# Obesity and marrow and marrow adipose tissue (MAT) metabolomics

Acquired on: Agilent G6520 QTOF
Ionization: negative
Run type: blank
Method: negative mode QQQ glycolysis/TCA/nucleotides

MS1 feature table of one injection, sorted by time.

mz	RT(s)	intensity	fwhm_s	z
171.1	88	5.0e2	15	-
311.2	88	4.6e2	25	-
332.9	92	4.1e2	52	-
329.1	93	4.8e2	54	-
181.0	93	3.7e2	11	-
381.0	94	3.7e2	20	-
136.9	95	5.4e2	32	-
417.0	95	4.0e2	6	-
980.0	95	2.5e2	10	-
419.2	96	5.0e2	5	-
282.3	96	4.2e2	45	-
416.1	96	4.1e2	10	-
289.1	96	4.0e2	6	-
433.2	96	3.6e2	9	-
360.1	97	5.7e2	17	-
365.9	97	5.4e2	17	-
431.1	97	5.4e2	8	-
372.1	97	5.0e2	6	-
374.1	97	4.6e2	17	-
358.1	97	4.6e2	6	-
476.2	97	4.4e2	14	-
333.1	97	4.3e2	11	-
401.2	97	4.0e2	19	-
447.2	97	3.9e2	7	-
442.9	97	3.9e2	11	-
319.1	97	3.8e2	7	-
449.3	97	3.8e2	21	-
92.9	97	3.7e2	4	-
405.0	97	3.7e2	7	-
343.1	97	3.3e2	7	-
459.3	97	2.7e2	4	-
348.9	98	5.7e2	15	-
484.2	98	5.4e2	24	-
377.1	98	5.3e2	13	-
290.9	98	5.1e2	17	-
261.1	98	5.0e2	7	-
233.1	98	4.9e2	6	-
330.1	98	4.9e2	10	-
423.1	98	4.9e2	9	-
544.3	98	4.5e2	34	-
